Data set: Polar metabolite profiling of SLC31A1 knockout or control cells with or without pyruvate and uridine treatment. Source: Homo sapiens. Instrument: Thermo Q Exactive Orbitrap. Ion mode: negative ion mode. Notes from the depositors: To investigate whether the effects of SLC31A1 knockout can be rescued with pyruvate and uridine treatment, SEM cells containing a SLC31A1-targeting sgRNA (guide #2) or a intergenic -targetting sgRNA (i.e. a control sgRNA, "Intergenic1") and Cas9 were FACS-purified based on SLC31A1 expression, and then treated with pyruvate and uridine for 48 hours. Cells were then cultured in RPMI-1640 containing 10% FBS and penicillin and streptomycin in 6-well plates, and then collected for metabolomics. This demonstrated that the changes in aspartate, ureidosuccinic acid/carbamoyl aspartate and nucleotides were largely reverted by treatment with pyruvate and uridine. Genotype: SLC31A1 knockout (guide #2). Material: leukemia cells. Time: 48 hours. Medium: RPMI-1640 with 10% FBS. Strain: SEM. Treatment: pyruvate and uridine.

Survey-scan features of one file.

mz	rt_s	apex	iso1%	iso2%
94.981	39	2.9e6	-	-
94.981	62	2.9e6	1	-
94.981	70	3.0e6	-	-
94.981	74	2.9e6	-	-
885.557	90	3.3e6	51	23
283.265	93	4.6e6	21	2
422.997	93	1.1e8	20	8
379.007	93	1.1e8	17	8
226.018	93	3.9e7	10	4
350.976	93	6.6e6	13	7
255.233	93	5.4e6	16	1
847.008	93	4.9e6	37	23
152.989	93	2.3e6	8	7
454.969	93	1.8e6	-	-
347.035	93	1.7e6	-	-
349.009	93	1.7e6	15	10
332.006	94	2.2e6	-	-
153.997	94	3.0e7	6	4
333.014	94	1.3e7	16	16
306.986	94	1.0e7	12	8
242.013	94	5.8e6	9	5
364.988	94	1.8e6	18	11
374.246	96	2.5e6	26	-
293.176	97	1.8e6	21	-
547.963	112	2.2e6	26	43
157.124	120	1.8e6	-	-
302.061	124	2.3e6	16	2
192.049	124	2.1e6	11	6
346.051	127	4.4e6	15	2
94.981	130	3.5e6	-	-
646.989	130	3.0e6	-	-
155.986	134	7.8e6	7	32
161.036	134	2.2e6	11	-
129.056	136	5.5e6	6	-
138.020	136	1.6e6	-	-
151.051	137	2.3e6	8	-
149.036	137	2.0e6	9	-
135.056	139	1.1e8	0	-
136.060	139	8.8e6	3	-
165.067	139	6.7e6	11	-
237.052	139	5.2e6	11	-
121.041	139	3.2e6	6	-
461.041	139	2.5e6	20	5
138.020	143	2.1e6	-	-
94.981	145	3.2e6	-	-
170.002	149	5.3e6	8	33
150.002	154	5.7e6	-	-
129.056	154	2.2e6	-	-
178.992	155	6.6e7	-	-
148.994	155	5.7e7	8	5
120.999	155	1.6e7	-	-
446.972	155	1.2e7	19	8
147.020	155	3.1e6	-	-
180.988	155	3.0e6	-	-
138.020	155	2.5e6	-	-
364.062	155	2.4e6	-	-
122.007	157	3.4e6	-	-
193.008	158	1.7e7	-	-
222.982	158	1.4e7	-	-
179.996	158	4.8e6	-	-
100.040	167	2.5e6	5	-
381.970	173	2.7e6	-	-
256.046	173	1.9e6	15	-
410.961	174	7.3e6	17	-
319.970	178	1.8e6	17	10
126.968	179	5.7e6	-	-
170.010	179	3.1e6	-	-
124.994	179	1.8e6	-	-
458.910	182	1.5e7	17	-
122.991	182	6.8e6	-	-
460.905	184	2.6e6	-	-
161.990	185	2.1e6	-	-
365.975	187	6.9e6	-	-
138.986	187	3.3e6	-	-
164.989	188	3.6e6	-	-
126.968	190	1.0e7	6	-
426.938	191	1.3e8	17	12
292.965	191	9.2e6	-	-
338.958	191	6.8e6	-	-
122.991	191	1.1e7	-	-
153.993	192	3.2e6	-	-
122.991	195	1.7e7	-	-
129.019	195	1.0e7	-	-
429.936	195	2.9e6	-	-
382.948	195	2.9e6	-	-
228.951	197	8.2e6	6	-
156.959	197	2.8e6	-	-
139.989	198	5.2e6	-	-
153.993	198	5.2e6	9	-
123.999	198	1.8e6	-	-
129.019	200	1.7e7	5	-
107.991	200	3.9e6	-	-
101.024	201	2.9e6	-	-
111.009	201	2.5e6	-	-
87.885	203	1.9e6	-	-
184.961	204	5.6e7	7	-
124.994	204	7.6e6	-	-
123.056	204	2.6e6	-	-
398.966	204	2.1e6	-	-
142.963	204	1.7e6	-	-
257.953	205	3.5e6	-	-
126.968	206	1.0e7	-	-
123.994	206	2.4e6	-	-
99.009	206	2.2e6	-	-
155.967	206	2.1e6	-	-
395.036	207	2.1e6	-	-
153.993	207	7.1e6	-	-
94.996	207	2.3e6	-	-
277.992	207	1.8e6	-	-
87.885	209	3.4e6	-	-
258.004	209	2.1e6	-	-
175.486	209	1.8e6	-	-
212.018	209	1.8e6	-	-
618.958	209	1.6e6	-	-
395.178	210	1.8e6	-	-
139.989	212	1.3e7	-	-
186.957	212	5.3e6	-	-
289.954	212	2.5e6	-	-
258.010	213	3.9e6	-	-
122.991	213	3.9e7	7	-
154.963	213	2.8e7	-	-
257.873	214	3.7e6	-	-
106.996	214	2.8e6	-	-
138.980	214	1.7e6	-	-
153.988	216	1.9e6	-	-
151.981	217	5.9e6	-	-
258.010	219	4.5e6	-	-
153.993	219	8.0e6	-	-
123.056	219	2.7e6	-	-
184.023	220	2.0e6	-	-
259.971	220	1.7e6	-	-
122.991	222	4.7e7	-	-
258.090	222	4.7e6	-	-
258.099	223	2.2e6	-	-
258.026	223	2.0e6	-	-
194.011	223	1.9e6	-	-
106.996	225	3.9e6	-	-
395.000	225	3.8e6	-	-
395.167	226	1.9e6	-	-
214.995	226	2.4e6	-	-
153.067	226	2.3e6	-	-
111.994	226	2.1e6	-	-
398.966	227	3.0e6	-	-
257.945	227	2.5e6	-	-
139.989	228	1.8e7	-	-
153.993	228	9.5e6	-	-
394.758	228	3.3e6	-	-
138.991	228	2.2e6	-	-
395.008	230	5.6e6	-	-
395.051	230	2.0e6	-	-
822.914	231	4.6e6	-	-
154.996	231	2.3e6	-	-
258.019	232	2.7e6	-	-
258.093	232	5.0e6	-	-
138.968	232	2.0e6	-	-
168.046	232	1.8e6	-	-
140.982	234	1.5e7	-	-
107.991	234	6.7e6	-	-
106.996	234	5.1e6	-	-
164.018	234	3.6e6	-	-
262.984	234	2.4e6	-	-
87.997	234	2.4e6	-	-
189.979	234	2.3e6	-	-
258.010	235	6.4e6	-	-
188.984	235	2.0e6	-	-
395.915	236	1.7e6	-	-
257.873	236	5.9e6	-	-
112.987	236	2.2e6	-	-
394.897	238	3.2e6	-	-
395.177	238	3.1e6	-	-
353.975	238	2.8e6	-	-
259.971	238	2.4e6	-	-
175.486	239	2.9e6	-	-
178.987	239	2.2e6	-	-
87.996	239	2.1e6	-	-
153.988	239	1.8e6	-	-
123.999	241	7.2e6	-	-
198.002	241	2.6e6	-	-
138.991	241	2.4e6	-	-
197.977	241	2.0e6	-	-
108.003	241	1.7e6	-	-
382.967	241	1.7e6	-	-
212.018	242	2.7e6	-	-
106.996	244	4.8e6	-	-
257.945	245	3.4e6	-	-
87.996	245	2.0e6	-	-
258.010	246	8.7e6	-	-
94.996	247	5.0e6	-	-
111.994	247	2.5e6	-	-
202.987	247	2.3e6	-	-
123.986	248	3.5e6	-	-
176.984	248	1.7e6	-	-
154.995	251	2.8e6	-	-
189.992	251	2.5e6	-	-
87.996	251	2.5e6	-	-
258.019	252	3.3e6	-	-
394.882	252	2.1e6	-	-
110.991	253	3.2e7	-	-
199.983	253	7.2e6	-	-
395.171	253	4.1e6	-	-
153.988	253	2.7e6	-	-
129.019	253	2.3e6	-	-
189.979	253	2.2e6	-	-
197.481	253	1.9e6	-	-
241.974	253	1.9e6	-	-
257.938	254	2.2e6	-	-
153.993	254	1.1e7	-	-
151.981	254	7.2e6	-	-
175.486	254	2.8e6	-	-
184.023	254	2.1e6	-	-
154.985	256	1.0e7	-	-
135.986	256	7.6e6	-	-
175.982	256	2.7e6	-	-
176.018	256	1.8e6	-	-
229.016	256	1.8e6	-	-
122.991	257	5.4e7	-	-
198.002	257	3.1e6	-	-
154.996	257	2.4e6	-	-
229.999	257	1.9e6	-	-
395.020	258	8.7e6	-	-
107.991	259	8.2e6	-	-
215.988	259	2.3e6	-	-
138.980	259	2.1e6	-	-
350.964	259	1.9e6	-	-
214.995	260	4.1e6	-	-
243.985	260	2.1e6	-	-
257.945	261	3.0e6	-	-
303.975	262	4.7e7	-	-
257.967	262	2.0e7	-	-
106.996	262	6.0e6	-	-
201.021	262	3.6e6	-	-
351.979	263	2.1e7	-	-
352.971	263	1.4e7	-	-
138.992	263	2.9e6	-	-
188.984	263	2.2e6	-	-
229.999	265	2.0e6	-	-
258.089	266	5.4e6	-	-
277.991	266	3.4e6	-	-
234.970	266	2.2e6	-	-
201.002	266	2.2e6	-	-
110.991	267	3.3e7	-	-
394.761	267	4.0e6	-	-
87.997	267	3.2e6	-	-
258.097	269	2.7e6	-	-
395.914	269	2.0e6	-	-
138.980	269	2.4e6	-	-
394.881	270	1.9e6	-	-
215.995	270	5.4e6	-	-
243.985	270	2.2e6	-	-
241.974	270	2.1e6	-	-
350.976	272	1.4e8	-	-
273.977	272	5.4e7	-	-
196.979	272	2.1e7	-	-
309.985	272	7.6e6	-	-
258.092	272	7.0e6	-	-
134.007	272	4.8e6	-	-
154.996	272	4.0e6	-	-
225.997	272	3.5e6	-	-
395.008	273	7.5e6	-	-
257.945	273	3.1e6	-	-
168.984	273	5.0e6	-	-
164.018	273	3.7e6	-	-
200.984	273	2.2e6	-	-
394.750	275	3.6e6	-	-
307.014	275	1.7e6	-	-
151.981	275	6.7e6	-	-
395.174	275	4.1e6	-	-
124.987	275	3.5e6	-	-
184.023	275	2.6e6	-	-
257.937	276	1.9e6	-	-
189.992	276	2.8e6	-	-
257.864	278	1.8e6	-	-
175.010	278	5.5e6	-	-
156.996	278	1.6e6	-	-
257.982	279	2.7e9	14	11
229.987	279	3.1e8	12	8
213.992	279	2.7e7	-	-
139.989	279	2.6e7	-	-
200.018	279	2.3e7	-	-
199.010	279	1.8e7	-	-
124.994	279	1.1e7	-	-
201.992	279	8.0e6	-	-
230.982	279	8.0e6	-	-
171.015	279	5.9e6	-	-
174.002	279	3.8e6	-	-
139.985	279	3.3e6	-	-
152.984	279	2.3e6	-	-
188.984	279	2.2e6	-	-
173.007	279	2.2e6	-	-
178.987	279	2.0e6	-	-
259.971	279	2.0e6	-	-
140.982	281	1.8e7	-	-
212.984	281	7.6e6	-	-
135.986	281	7.0e6	-	-
171.988	281	5.8e6	-	-
175.486	281	2.9e6	-	-
258.026	282	1.8e6	-	-
152.989	282	2.1e8	5	-
231.982	282	2.8e7	-	-
261.980	282	2.6e7	-	-
227.005	282	1.7e7	-	-
274.980	282	8.2e6	-	-
244.974	282	7.8e6	-	-
304.978	282	7.7e6	-	-
257.874	282	6.7e6	-	-
226.009	282	4.8e6	-	-
112.987	282	2.3e6	-	-
197.006	282	1.9e6	-	-
258.000	284	8.2e6	-	-
277.975	284	6.3e6	-	-
198.990	285	9.9e6	-	-
151.981	285	7.7e6	-	-
395.000	285	5.8e6	-	-
87.996	285	3.9e6	-	-
154.996	285	3.4e6	-	-
212.018	285	2.5e6	-	-
234.985	285	2.1e6	-	-
126.968	285	1.9e6	-	-
310.978	285	1.7e6	-	-
257.937	286	2.3e6	-	-
217.987	287	6.6e6	-	-
258.004	288	6.7e6	-	-
307.014	288	1.8e6	-	-
154.963	288	6.4e6	-	-
204.979	288	6.2e6	-	-
106.996	288	5.8e6	-	-
398.966	288	5.4e6	-	-
205.974	288	3.0e6	-	-
215.988	288	2.3e6	-	-
395.036	289	4.7e6	-	-
394.881	289	2.6e6	-	-
233.982	290	1.4e7	-	-
123.994	290	5.2e6	-	-
201.002	290	2.1e6	-	-
88.106	290	1.7e6	-	-
110.991	291	3.4e7	-	-
184.023	291	2.3e6	-	-
176.984	291	2.0e6	-	-
235.978	291	2.0e6	-	-
138.968	291	2.0e6	-	-
350.964	291	1.9e6	-	-
155.000	293	2.6e7	-	-
257.996	293	2.1e7	-	-
123.999	293	9.6e6	-	-
153.993	293	9.6e6	-	-
245.982	293	8.2e6	12	-
216.979	293	6.8e6	-	-
154.003	293	3.1e6	-	-
232.974	294	1.5e7	-	-
197.987	294	1.2e8	-	-
122.991	294	6.1e7	-	-
301.012	294	6.6e6	-	-
207.982	294	2.4e6	-	-
88.107	294	1.9e6	-	-
394.944	296	2.1e7	-	-
257.970	296	1.8e7	-	-
257.876	296	5.3e6	-	-
200.013	296	2.5e6	-	-
197.481	296	2.3e6	-	-
353.975	296	2.2e6	-	-
258.004	297	5.9e6	-	-
394.939	297	1.9e7	-	-
205.987	297	1.1e7	-	-
234.970	297	2.6e6	-	-
243.988	297	2.4e6	-	-
169.992	298	1.0e8	-	-
308.981	298	4.9e7	-	-
87.885	298	1.5e7	-	-
172.023	298	1.0e7	-	-
257.963	298	7.8e6	-	-
394.931	298	6.6e6	-	-
232.993	298	3.4e6	-	-
258.026	300	2.4e6	-	-
138.986	300	3.7e8	-	-
793.943	300	2.4e7	-	-
242.982	300	1.9e7	-	-
155.993	300	1.8e7	-	-
203.995	300	9.3e6	-	-
228.979	300	7.5e6	-	-
275.972	300	5.8e6	-	-
162.002	300	5.5e6	-	-
305.970	300	4.9e6	-	-
185.969	300	4.9e6	-	-
277.995	300	4.5e6	-	-
177.979	300	3.7e6	-	-
795.941	300	2.7e6	-	-
352.981	300	2.7e6	-	-
228.997	300	2.3e6	-	-
228.008	300	2.1e6	-	-
394.966	301	2.3e9	-	-
306.986	301	5.6e8	-	-
257.866	301	2.4e6	-	-
110.991	301	3.1e7	10	-
260.987	301	2.4e7	-	-
170.995	301	8.2e6	-	-
106.996	301	5.6e6	-	-
168.046	301	2.2e6	-	-
257.960	303	8.8e6	-	-
257.946	303	3.8e6	-	-
153.997	303	4.0e8	-	-
